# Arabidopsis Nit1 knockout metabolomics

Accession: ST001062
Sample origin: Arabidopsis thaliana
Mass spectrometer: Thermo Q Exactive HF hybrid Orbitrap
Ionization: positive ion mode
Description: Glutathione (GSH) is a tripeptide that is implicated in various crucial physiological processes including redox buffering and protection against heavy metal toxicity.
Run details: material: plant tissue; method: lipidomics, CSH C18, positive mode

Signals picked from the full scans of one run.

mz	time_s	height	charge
1045.829	80	1.5e6	1
1044.827	80	1.0e6	-
339.209	80	6.7e5	1
1045.328	80	2.5e6	1
260.238	80	1.2e6	1
272.259	82	6.6e5	1
471.380	82	1.1e6	1
496.340	83	4.5e6	1
518.322	83	4.8e5	1
409.274	84	8.3e5	1
395.277	85	4.6e6	1
390.322	85	1.8e6	1
418.353	85	1.5e6	1
454.293	85	7.8e5	1
373.295	85	7.0e5	1
355.285	85	6.9e5	1
291.232	86	7.8e5	1
332.331	88	2.7e6	1
163.133	88	1.4e6	-
305.248	89	7.9e5	-
615.246	89	6.2e5	1
367.264	89	2.5e6	1
349.253	89	6.0e5	-
278.248	89	5.1e5	1
232.206	89	4.9e5	1
149.024	90	3.5e6	-
618.428	90	4.6e5	-
375.322	90	6.4e5	1
228.233	91	2.3e6	1
403.233	91	8.8e5	1
619.435	91	5.9e5	1
261.243	91	1.0e6	1
825.478	91	7.6e5	1
820.522	91	6.1e5	1
425.215	91	6.1e5	1
278.269	91	6.0e5	1
448.291	91	4.8e5	1
522.356	91	4.6e5	1
321.240	92	7.1e5	1
316.285	92	4.7e5	1
801.477	93	6.8e5	1
678.482	93	5.9e5	1
634.453	93	7.5e5	1
510.356	94	3.2e6	1
676.456	94	2.3e6	1
590.427	94	8.4e5	1
583.416	95	1.9e6	1
370.296	95	1.5e6	1
546.401	95	1.1e6	1
502.374	95	1.1e6	1
326.269	95	7.1e5	1
395.277	95	4.6e5	1
375.251	95	1.2e6	1
414.322	95	1.1e6	1
458.348	95	9.4e5	1
344.316	96	7.1e5	1
242.285	96	3.1e6	1
293.248	96	1.7e6	1
299.258	96	1.6e6	1
799.461	96	6.0e5	1
784.477	96	5.9e5	1
284.331	97	9.4e5	1
702.472	98	1.6e6	1
375.322	98	1.5e6	1
172.133	98	7.7e5	1
352.246	98	6.1e5	1
671.273	98	6.2e5	1
149.024	99	4.5e6	-
450.343	99	6.1e5	1
422.312	99	1.4e6	1
256.300	99	1.5e6	1
314.269	99	8.2e5	1
393.279	100	2.6e6	1
427.267	100	2.4e6	1
532.400	100	1.9e6	1
497.363	100	1.1e6	1
560.432	100	9.8e5	1
391.225	100	7.6e5	1
370.296	101	3.2e6	1
353.269	101	1.6e6	1
398.327	101	5.8e5	1
141.001	101	3.2e6	1
692.451	102	6.8e5	1
660.424	102	1.6e6	1
127.586	103	6.7e5	-
590.297	103	5.9e5	1
600.326	103	5.4e5	1
485.290	104	4.8e5	1
325.235	105	7.2e5	1
530.349	105	5.0e5	1
174.128	105	4.1e6	1
786.493	108	8.2e5	1
427.267	108	2.1e6	1
422.312	108	1.2e6	1
856.543	108	6.2e5	1
674.440	108	5.4e5	1
269.136	108	5.4e5	-
141.001	109	3.2e6	-
214.099	109	8.1e5	-
812.508	112	7.1e5	1
336.326	113	9.8e5	1
380.337	113	7.7e5	1
424.364	113	6.1e5	1
337.201	113	1.1e6	1
336.311	113	8.7e5	1
275.258	113	7.6e5	1
292.285	113	5.9e5	1
319.284	113	4.6e5	1
523.246	114	1.6e6	1
553.328	114	5.1e5	1
529.328	114	1.5e6	-
572.395	114	9.0e5	1
280.264	115	7.4e5	1
797.446	115	6.4e5	1
360.363	116	6.7e5	1
214.102	116	1.1e6	-
770.461	117	5.5e5	1
579.366	117	1.6e6	1
574.411	117	1.3e6	1
602.444	117	8.2e5	1
798.493	118	4.1e6	1
325.274	118	9.1e5	1
149.024	119	4.8e6	-
507.272	119	1.8e6	1
485.290	119	1.6e6	1
374.303	119	5.1e5	1
352.321	120	1.4e6	1
285.222	120	7.9e5	1
786.493	120	8.1e5	1
617.421	122	7.1e5	1
439.357	122	5.4e5	1
377.267	122	1.1e6	1
259.206	123	2.1e6	1
704.487	124	2.5e6	1
797.446	124	6.9e5	1
530.348	124	1.3e6	1
507.272	124	1.1e6	1
502.317	124	6.9e5	1
485.290	124	6.6e5	1
141.001	126	3.3e6	-
163.133	126	1.5e6	-
255.232	126	1.5e6	1
300.290	126	8.0e5	1
524.372	127	1.8e6	1
537.356	127	1.2e6	1
479.352	127	9.5e5	1
397.308	127	6.2e5	1
339.305	127	6.2e5	1
646.484	127	4.8e5	1
357.315	127	5.8e5	1
309.327	128	8.3e5	1
372.311	129	2.8e6	1
360.363	129	1.6e6	1
355.285	129	1.3e6	1
263.237	129	5.8e5	1
662.440	129	3.9e6	1
684.422	129	1.2e6	1
706.404	129	6.4e5	1
565.405	131	3.3e6	1
181.122	131	1.4e6	1
600.418	131	4.3e6	-
801.477	131	6.4e5	1
507.272	132	1.1e6	1
485.290	132	7.5e5	1
317.179	132	5.4e5	1
442.278	132	5.2e5	1
376.264	133	9.6e5	-
720.482	133	7.9e5	1
797.446	135	6.8e5	1
482.406	136	4.8e5	1
260.238	136	1.6e6	1
600.418	137	3.6e6	-
623.408	137	3.1e6	1
801.477	137	1.5e6	1
163.133	137	1.4e6	-
646.484	137	4.7e5	1
565.405	137	3.9e6	1
181.122	137	1.9e6	1
427.303	137	1.0e6	1
438.380	137	6.9e5	1
394.353	137	6.4e5	1
256.264	138	4.6e6	1
141.001	138	3.1e6	-
214.074	138	4.7e5	-
350.327	138	4.6e5	1
387.280	139	6.5e5	1
678.435	139	6.5e5	1
507.272	139	4.6e5	1
163.133	139	1.3e6	-
814.524	139	8.4e5	1
563.266	142	7.9e5	1
424.264	143	1.5e6	1
163.133	143	1.4e6	-
181.122	144	2.2e6	1
360.347	144	1.4e6	1
599.410	144	1.1e6	-
315.290	144	1.0e6	1
283.206	144	7.8e5	2
265.253	144	7.3e5	1
354.337	144	6.7e5	1
332.316	144	5.3e5	1
923.617	144	5.3e5	2
772.477	144	1.3e6	1
337.272	145	7.6e5	1
801.476	145	3.1e6	1
822.490	145	7.6e5	1
796.521	146	5.6e5	1
497.363	146	5.5e5	1
433.311	146	4.6e5	1
415.300	147	1.5e6	1
131.163	147	5.7e5	-
313.274	147	1.9e6	1
330.301	147	1.2e6	1
358.332	147	7.7e5	1
353.267	147	7.1e5	1
335.256	147	5.5e5	-
284.332	148	4.4e6	1
214.080	148	1.2e6	-
680.487	149	1.8e6	1
282.280	150	6.5e5	1
354.337	151	3.6e6	1
376.319	151	1.2e6	1
399.395	151	1.1e6	1
758.461	151	1.1e6	1
336.326	151	7.7e5	1
513.358	151	7.7e5	1
565.405	152	8.3e5	1
301.141	152	2.7e6	1
848.506	152	6.3e5	1
141.001	153	3.2e6	-
270.280	153	8.1e5	1
421.254	154	6.3e5	1
415.237	154	5.3e5	-
745.515	155	9.6e5	1
481.368	155	4.9e5	1
313.274	155	4.1e6	1
683.544	155	3.6e6	1
140.068	155	7.8e5	-
515.397	155	7.2e5	2
239.237	155	6.7e5	-
369.240	155	6.2e5	1
337.293	155	5.7e5	-
802.524	155	5.5e5	1
593.276	156	2.0e6	1
660.422	156	1.7e6	1
682.403	156	5.7e5	1
600.418	157	3.7e6	-
679.419	157	2.4e6	1
674.464	157	1.8e6	1
583.415	157	4.3e6	-
163.133	157	1.4e6	-
799.461	157	8.8e5	1
150.353	157	6.5e5	-
285.221	157	5.3e5	1
806.459	158	9.8e5	1
801.477	159	1.6e6	1
696.482	159	5.9e5	1
131.162	159	5.8e5	-
828.440	159	4.7e5	1
778.511	160	1.2e6	1
429.348	160	6.3e5	1
599.433	160	5.0e5	-
783.466	161	4.1e6	-
163.133	162	1.4e6	-
282.222	162	6.4e5	1
654.435	165	1.5e6	1
790.524	165	5.8e5	1
676.417	165	5.4e5	1
270.280	165	6.0e5	1
379.282	166	4.5e6	1
623.408	166	2.7e6	1
565.405	166	7.0e5	1
181.122	166	6.1e5	1
256.228	167	5.0e5	-
678.472	167	5.0e5	1
353.305	167	4.6e5	1
783.466	168	2.4e6	1
778.511	168	8.9e5	1
599.410	169	3.2e6	-
748.477	169	2.9e6	1
208.170	169	1.5e6	1
227.212	169	1.3e6	-
209.154	169	1.1e6	1
430.364	169	1.0e6	1
770.458	169	8.0e5	1
193.159	169	7.3e5	1
191.143	169	6.7e5	-
173.133	169	4.8e5	1
244.191	170	2.0e6	1
473.432	170	1.3e6	1
250.178	170	9.3e5	1
211.170	170	7.1e5	1
424.283	170	6.2e5	1
324.217	171	2.6e6	-
567.420	172	2.1e6	1
1060.096	172	1.9e6	-
799.462	172	1.4e6	1
776.508	172	1.3e6	1
1059.846	172	1.2e6	2
150.353	172	1.0e6	-
374.327	172	9.6e5	1
357.300	172	8.6e5	1
150.357	172	7.4e5	-
565.404	172	7.1e5	1
636.424	172	7.0e5	1
554.177	172	6.2e5	1
491.352	172	5.6e5	-
824.545	173	1.9e6	1
1060.598	173	1.0e6	-
815.493	174	6.4e5	-
623.408	175	2.0e6	1
301.141	175	3.2e6	-
1071.639	175	4.6e5	1
801.478	175	3.5e6	1
583.437	175	2.8e6	1
780.527	175	2.7e6	1
796.521	175	2.2e6	1
745.490	175	1.7e6	1
760.476	175	6.6e5	-
808.558	175	4.7e5	1
802.524	176	1.3e6	1
388.394	176	5.8e5	1
715.403	176	5.4e5	1
325.221	176	5.1e5	-
757.467	176	5.0e5	1
326.306	177	9.9e5	1
716.487	177	4.9e5	1
518.369	177	7.0e5	1
283.263	178	3.1e6	1
850.522	178	1.1e6	1
300.290	178	7.1e5	-
334.311	178	6.8e5	1
265.253	178	5.3e5	1
328.321	178	4.7e5	-
778.511	178	3.2e6	1
794.535	178	1.9e6	1
430.364	178	1.4e6	1
193.159	178	1.4e6	1
227.212	178	1.3e6	1
208.170	178	1.1e6	1
599.409	178	1.0e6	-
150.353	178	9.5e5	-
181.122	178	7.6e5	-
150.357	178	6.6e5	-
491.352	178	6.0e5	1
473.432	178	1.5e6	1
270.279	178	1.3e6	1
211.170	178	1.2e6	-
209.154	178	1.0e6	-
175.148	178	7.1e5	-
599.434	178	6.6e5	-
250.178	178	6.4e5	-
581.421	178	6.2e5	1
771.646	178	6.0e5	-
181.159	178	5.5e5	-
191.143	178	5.0e5	-
761.484	179	6.7e5	1
1154.004	179	3.0e6	3
435.270	179	7.9e5	1
455.335	179	6.6e5	-
310.311	179	5.8e5	-
345.300	180	3.6e6	1
975.566	180	1.9e6	1
991.562	180	1.0e6	1
466.374	180	9.6e5	1
327.290	180	8.8e5	1
986.606	180	8.6e5	1
970.611	180	8.0e5	1
611.468	180	7.4e5	1
711.576	180	7.2e5	1
362.327	180	3.2e6	1
796.520	180	1.6e6	1
801.477	181	2.4e6	1
284.295	181	1.4e6	1
792.519	181	1.3e6	1
555.315	181	5.6e5	1
829.508	181	1.8e6	1
550.359	181	7.3e5	1
799.463	181	7.2e5	1
544.364	181	5.9e5	-
808.475	182	3.3e6	1
810.534	182	3.0e6	1
830.456	182	1.1e6	1
141.001	183	3.7e6	-
214.080	183	1.5e6	-
214.102	183	1.1e6	-
973.551	183	1.1e6	1
217.089	183	9.1e5	-
233.112	183	6.3e5	-
780.526	183	2.2e6	1
583.437	183	2.1e6	1
745.490	183	7.2e5	1
748.477	183	4.7e5	1
600.417	184	2.1e6	-
778.511	184	1.8e6	-
796.551	184	8.5e5	1
150.354	184	4.6e5	-
1076.901	184	3.1e6	3
827.492	184	8.0e5	1
1084.229	184	6.6e5	3
